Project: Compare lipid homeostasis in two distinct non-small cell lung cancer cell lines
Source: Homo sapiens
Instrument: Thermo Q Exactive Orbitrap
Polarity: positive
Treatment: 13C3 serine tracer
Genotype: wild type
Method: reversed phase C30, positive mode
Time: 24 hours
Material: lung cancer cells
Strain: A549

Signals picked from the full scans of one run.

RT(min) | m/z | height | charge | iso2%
17.75 | 788.6110 | 2.8e5 | - | -
17.75 | 784.5266 | 2.6e5 | - | -
17.75 | 797.5477 | 2.6e5 | - | -
17.75 | 641.5966 | 2.6e5 | - | -
17.75 | 752.4986 | 2.5e5 | - | -
17.75 | 859.5560 | 2.4e5 | - | -
17.75 | 764.6783 | 2.4e5 | - | -
17.75 | 778.5148 | 2.3e5 | - | -
17.75 | 418.3315 | 2.1e5 | - | -
17.75 | 547.2881 | 1.8e5 | - | -
17.76 | 818.6271 | 9.4e5 | 1 | -
17.76 | 506.3479 | 7.0e5 | 1 | -
17.76 | 574.3161 | 6.1e5 | - | -
17.76 | 829.6795 | 4.0e5 | 1 | 80
17.76 | 691.5107 | 4.0e5 | - | -
17.76 | 496.3402 | 3.5e5 | - | -
17.76 | 780.5505 | 3.5e5 | - | -
17.76 | 371.3151 | 3.5e5 | - | -
17.76 | 660.6026 | 3.3e5 | - | -
17.76 | 1015.9218 | 2.9e5 | - | -
17.76 | 427.3935 | 2.9e5 | - | -
17.76 | 862.5679 | 2.8e5 | 1 | -
17.76 | 987.8878 | 2.7e5 | - | -
17.76 | 673.5881 | 2.5e5 | - | -
17.76 | 1370.2432 | 2.2e5 | - | -
17.76 | 914.6610 | 2.2e5 | - | -
17.76 | 362.2251 | 2.2e5 | - | -
17.76 | 626.5914 | 2.1e5 | - | -
17.76 | 420.3472 | 2.1e5 | - | -
17.76 | 583.5196 | 2.1e5 | - | -
17.78 | 1026.9179 | 8.4e5 | - | -
17.78 | 368.3886 | 4.7e5 | - | -
17.78 | 866.6046 | 4.4e5 | 1 | 59
17.78 | 465.4282 | 4.1e5 | - | -
17.78 | 521.5048 | 2.7e5 | - | -
17.78 | 432.2744 | 2.7e5 | - | -
17.78 | 477.4644 | 2.7e5 | - | -
17.78 | 513.3042 | 2.6e5 | - | -
17.78 | 908.2395 | 2.1e5 | - | -
17.78 | 821.5658 | 2.0e5 | - | -
